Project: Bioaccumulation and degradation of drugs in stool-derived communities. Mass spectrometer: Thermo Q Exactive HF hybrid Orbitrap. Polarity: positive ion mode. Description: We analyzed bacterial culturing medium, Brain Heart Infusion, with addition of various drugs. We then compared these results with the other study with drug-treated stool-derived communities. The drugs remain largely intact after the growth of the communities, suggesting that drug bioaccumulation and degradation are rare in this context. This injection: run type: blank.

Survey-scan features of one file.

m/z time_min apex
255.0064 0.88 1.7e5
487.8660 0.88 9.5e4
132.0954 0.88 8.6e4
205.0859 0.88 6.1e4
102.1233 0.88 6.0e4
407.8227 0.88 2.2e5
178.1226 0.88 1.7e5
98.0604 0.88 1.5e5
152.1070 0.88 1.2e5
140.1070 0.88 8.8e4
183.0092 0.88 8.6e4
199.1443 0.88 8.0e4
505.7492 0.89 1.3e5
246.2428 0.89 1.0e5
129.1024 0.89 9.6e4
170.0964 0.89 7.5e4
406.3291 0.89 5.4e4
182.9950 0.90 2.7e5
311.0323 0.90 1.0e5
409.8203 0.90 9.7e4
304.9023 0.90 8.0e4
111.5219 0.90 7.1e4
141.1387 0.90 7.8e4
138.0550 0.90 6.0e4
331.9163 0.91 1.0e5
214.1492 0.91 9.3e4
536.1655 0.91 9.0e4
273.0533 0.91 8.3e4
231.1433 0.91 6.0e4
183.0325 0.92 1.5e5
277.8602 0.92 8.9e4
204.9914 0.92 7.5e4
184.9893 0.92 1.4e5
182.9999 0.92 1.0e5
331.8959 0.92 1.0e5
415.2115 0.92 6.1e4
198.1339 0.92 4.8e4
134.1061 0.92 4.7e4
154.0863 0.93 9.9e4
224.1280 0.93 9.9e4
187.9809 0.93 8.5e4
219.1574 0.93 8.4e4
87.0557 0.93 8.3e4
176.1435 0.93 8.1e4
157.0060 0.93 7.8e4
132.0740 0.93 6.8e4
137.9985 0.93 6.8e4
254.1612 0.93 6.0e4
438.3788 0.94 8.4e4
164.1071 0.94 8.1e4
137.0710 0.94 6.9e4
271.1664 0.94 6.6e4
254.1398 0.94 6.5e4
117.1025 0.94 4.8e4
160.9645 0.94 3.9e5
168.0656 0.94 2.0e5
438.8347 0.94 6.9e4
294.2065 0.94 6.7e4
153.1023 0.94 6.1e4
198.1767 0.95 2.0e5
214.1018 0.95 1.6e5
178.9750 0.95 1.1e5
243.0177 0.95 8.8e4
179.0638 0.95 8.3e4
364.7979 0.95 7.8e4
89.0713 0.95 7.6e4
196.1551 0.95 5.3e4
77.0395 0.96 1.3e5
333.9308 0.96 1.2e5
395.7954 0.96 8.5e4
153.0910 0.96 7.6e4
138.1027 0.96 7.0e4
171.1380 0.96 6.7e4
214.0350 0.96 6.4e4
143.1260 0.96 6.0e4
309.2272 0.97 8.0e4
99.0920 0.97 7.5e4
194.0811 0.97 7.0e4
420.3186 0.97 6.3e4
140.9913 0.97 6.2e4
112.0508 0.97 5.7e4
183.1129 0.97 4.9e4
280.1626 0.97 6.9e4
169.0972 0.97 6.2e4
224.9885 0.97 6.0e4
300.2021 0.97 5.1e4
209.9461 0.98 2.9e5
158.0965 0.98 7.8e4
98.9619 0.98 7.7e4
201.9989 0.98 7.3e4
197.1674 0.98 7.0e4
153.0110 0.98 5.8e4
111.5221 0.98 5.8e4
99.0140 0.99 1.4e5
199.9956 0.99 1.1e5
404.8159 0.99 6.8e4
196.1591 0.99 1.6e5
251.0468 0.99 1.2e5
218.2115 0.99 9.7e4
460.2695 0.99 9.2e4
132.0738 0.99 7.4e4
189.1134 0.99 6.4e4
245.1285 0.99 6.3e4
61.0411 0.99 6.1e4
424.3634 0.99 5.9e4
168.9196 0.99 5.6e4
246.1702 0.99 5.5e4
196.1191 1.00 1.0e5
593.5975 1.00 9.7e4
196.1558 1.00 9.0e4
183.0000 1.00 9.0e4
208.1909 1.00 6.0e4
123.9645 1.00 5.9e4
196.1803 1.01 1.7e5
359.9099 1.01 1.5e5
216.1384 1.01 9.0e4
371.3155 1.01 8.3e4
186.1852 1.01 6.2e4
198.1490 1.01 5.6e4
140.0706 1.01 5.4e4
103.9559 1.01 2.9e5
255.0063 1.01 1.7e5
201.9991 1.01 7.2e4
96.9722 1.01 7.1e4
194.1175 1.01 6.4e4
539.1504 1.01 6.3e4
190.9670 1.01 5.8e4
406.3294 1.01 5.2e4
142.9560 1.01 4.9e4
183.9848 1.02 1.8e5
237.1697 1.02 9.9e4
214.1484 1.02 9.8e4
121.0843 1.02 9.6e4
116.0821 1.02 9.1e4
196.2213 1.02 8.6e4
134.1062 1.02 7.1e4
235.1540 1.02 6.9e4
282.2791 1.02 6.9e4
182.2936 1.02 6.4e4
163.9650 1.02 5.7e4
138.0550 1.03 5.6e4
125.1075 1.03 2.8e5
214.0803 1.03 1.4e5
358.9622 1.03 7.5e4
124.0619 1.03 6.5e4
664.4565 1.03 6.2e4
112.9562 1.03 5.4e4
182.9758 1.04 2.6e5
318.8866 1.05 4.6e5
201.9990 1.05 6.7e4
141.0659 1.05 6.4e4
332.8602 1.05 6.3e4
114.1279 1.05 4.3e4
81.0451 1.05 7.6e4
174.9571 1.05 6.1e4
182.9949 1.06 2.2e5
216.0950 1.06 1.4e5
77.0394 1.06 1.2e5
318.9079 1.06 8.4e4
69.0704 1.06 8.0e4
328.8924 1.06 5.3e4
184.1333 1.06 4.3e4
331.0021 1.07 9.8e4
449.8138 1.07 8.4e4
505.7493 1.07 8.1e4
380.3371 1.07 7.9e4
200.1920 1.07 7.8e4
145.9793 1.07 6.2e4
251.1273 1.07 6.1e4
148.0870 1.07 5.8e4
124.1124 1.07 5.6e4
364.7982 1.07 5.5e4
182.9926 1.08 2.2e5
182.9411 1.08 1.3e5
478.8227 1.08 1.0e5
105.0702 1.08 8.9e4
263.0577 1.08 8.7e4
117.0912 1.08 5.8e4
538.5389 1.08 1.6e5
146.0601 1.08 7.8e4
196.0481 1.08 7.2e4
133.0318 1.08 6.8e4
103.0545 1.09 8.3e4
153.1023 1.09 6.3e4
234.1488 1.09 6.0e4
96.0811 1.09 5.7e4
126.0918 1.09 5.0e4
182.9776 1.10 2.7e5
320.8843 1.10 1.9e5
214.0802 1.10 1.6e5
437.7961 1.10 1.2e5
202.9751 1.10 1.1e5
171.0988 1.10 8.2e4
404.8162 1.10 7.9e4
358.9623 1.10 7.9e4
245.1284 1.10 7.1e4
322.8830 1.10 6.7e4
169.0859 1.10 4.7e4
128.1071 1.10 4.4e5
110.5221 1.10 2.5e5
189.1420 1.10 2.5e5
99.0139 1.10 1.2e5
182.9992 1.10 8.9e4
170.9611 1.10 8.0e4
232.0267 1.11 9.8e4
316.8913 1.11 8.6e4
82.0656 1.11 5.4e4
77.0394 1.12 1.2e5
139.0727 1.12 1.1e5
209.1534 1.12 7.7e4
241.0018 1.12 7.5e4
140.9912 1.12 6.2e4
282.9104 1.12 8.0e4
133.0991 1.12 6.1e4
400.8224 1.12 5.7e4
218.9811 1.13 8.8e4
228.2324 1.13 7.7e4
295.8708 1.13 7.6e4
465.7911 1.13 5.8e4
172.0968 1.13 5.0e4
276.8967 1.13 3.7e4
183.0312 1.14 1.4e5
196.2195 1.14 9.9e4
155.1067 1.14 9.1e4
99.0136 1.14 8.5e4
158.0965 1.14 6.4e4
364.3421 1.14 5.3e4
70.0656 1.14 4.3e5
109.5218 1.14 8.6e4
205.0172 1.14 6.5e4
101.1077 1.14 6.1e4
83.0859 1.14 5.6e4
277.1911 1.14 5.4e4
219.1574 1.14 5.3e4
184.9893 1.15 1.1e5
582.5929 1.15 9.7e4
154.1227 1.15 9.4e4
187.1441 1.15 7.9e4
89.0713 1.15 7.5e4
99.0920 1.15 7.0e4
114.1280 1.15 5.9e4
214.1015 1.16 1.5e5
208.1544 1.16 1.4e5
223.0536 1.16 1.0e5
182.9621 1.16 9.4e4
208.1909 1.16 7.4e4
184.1333 1.16 7.2e4
230.2478 1.16 6.3e4
203.1390 1.16 6.2e4
165.0911 1.16 5.6e4
207.1591 1.16 5.3e4
212.1492 1.16 5.3e4
134.0449 1.16 5.0e4
99.0140 1.17 9.3e4
201.9992 1.17 8.2e4
393.2201 1.17 7.1e4
99.0808 1.17 6.3e4
168.9197 1.17 6.2e4
309.0167 1.17 5.4e4
183.6809 1.17 5.4e4
310.2224 1.17 5.3e4
188.1282 1.17 5.2e4
141.0911 1.17 5.1e4
189.1234 1.17 9.8e4
112.0508 1.17 6.3e4
214.9702 1.17 5.1e4
140.0706 1.17 5.0e4
183.0285 1.18 1.1e5
105.9543 1.18 1.1e5
330.9311 1.18 8.7e4
482.4051 1.18 6.9e4
196.0480 1.18 6.7e4
272.1503 1.18 6.0e4
174.9570 1.19 5.1e4
97.9708 1.19 4.7e4
183.9843 1.19 1.7e5
345.8945 1.19 1.6e5
304.9165 1.19 7.9e4
169.0972 1.19 7.8e4
111.5221 1.19 6.1e4
218.1540 1.20 4.0e5
182.9384 1.20 1.2e5
140.0431 1.20 1.1e5
196.1192 1.20 9.3e4
182.9693 1.20 8.4e4
132.0741 1.20 8.0e4
214.0706 1.20 7.0e4
196.1854 1.20 7.0e4
155.9934 1.20 6.0e4
186.1852 1.20 6.0e4
345.8478 1.20 5.6e4
230.0845 1.20 5.0e4
214.1019 1.21 1.5e5
400.8452 1.21 6.1e4
149.1171 1.21 5.9e4
184.0180 1.21 4.1e4
372.9780 1.21 1.4e5
77.0395 1.21 1.3e5
143.1260 1.21 6.2e4
357.8767 1.21 5.3e4
153.0110 1.21 4.7e4
212.1645 1.21 3.9e4
240.9906 1.22 9.4e4
95.0859 1.22 7.8e4
358.9624 1.22 7.0e4
141.0659 1.22 6.9e4
133.0609 1.22 5.7e4
404.8161 1.22 5.3e4
190.9784 1.22 5.1e4
221.1384 1.22 4.8e4
350.3263 1.22 4.6e4
137.1074 1.23 1.5e5
132.0962 1.23 9.1e4
308.8579 1.23 7.6e4
226.1801 1.23 7.4e4
309.8953 1.23 6.1e4
138.0550 1.23 8.9e4
112.0953 1.23 6.9e4
246.1701 1.23 6.2e4
132.0657 1.23 6.2e4
196.2216 1.24 8.7e4
167.1068 1.24 5.5e4
153.0659 1.24 5.3e4
114.9657 1.24 4.1e4
196.1550 1.25 8.4e4
148.1121 1.25 4.8e4
182.9764 1.26 1.9e5
214.0304 1.26 1.1e5
208.1696 1.26 6.0e4
272.1504 1.26 5.8e4
159.1493 1.26 4.9e4
282.2793 1.26 7.2e4
126.0772 1.26 4.2e4
385.3507 1.27 1.7e5
249.1347 1.27 1.5e5
99.0140 1.27 9.3e4
311.1852 1.27 7.1e4
408.3686 1.27 5.2e4
110.5189 1.27 5.0e4
218.2115 1.28 5.4e4
222.1491 1.28 4.4e4
282.9109 1.28 4.2e4
109.5218 1.28 8.5e4
159.1574 1.28 7.9e4
144.0656 1.28 6.9e4
388.3422 1.28 5.8e4
168.9196 1.28 4.7e4
182.1540 1.29 3.6e5
196.1192 1.29 1.0e5
171.1380 1.29 8.7e4
219.1574 1.29 7.7e4
182.9985 1.29 6.7e4
152.1071 1.29 6.4e4
287.9801 1.29 6.1e4
207.1242 1.30 8.0e5
87.0921 1.30 1.1e5
391.2843 1.30 8.9e4
394.3528 1.30 8.6e4
124.0928 1.30 8.6e4
214.0706 1.30 8.3e4
331.0023 1.30 8.2e4
197.1673 1.30 8.0e4
245.1286 1.30 6.9e4
174.1126 1.30 5.9e4
167.1180 1.30 5.4e4
196.1802 1.30 1.7e5
681.4835 1.30 1.5e5
81.0452 1.30 8.1e4
271.1666 1.30 7.8e4
351.2356 1.30 6.9e4
158.9725 1.30 6.3e4
291.8846 1.30 5.5e4
203.1392 1.30 5.5e4
363.1722 1.30 5.4e4
183.1129 1.30 4.4e4
183.9849 1.31 1.6e5
235.1540 1.31 8.2e4
112.1124 1.31 4.4e4
449.8136 1.31 4.4e4
123.0918 1.32 3.9e5
185.1148 1.32 9.8e4
199.0803 1.32 7.5e4
112.0953 1.32 6.4e4
225.0152 1.32 5.2e4
242.0223 1.32 4.9e4
171.1574 1.32 8.8e4
264.1958 1.32 8.2e4
153.0659 1.32 6.0e4
126.0772 1.32 5.6e4
77.0394 1.33 1.2e5
168.9196 1.33 5.2e4
182.9943 1.34 1.5e5
308.8580 1.34 6.4e4
420.3186 1.35 5.4e4
201.9989 1.35 5.2e4
170.1540 1.35 5.9e5
288.1959 1.35 5.3e5
460.2693 1.35 9.3e4
99.5126 1.35 9.0e4
208.1810 1.35 8.9e4
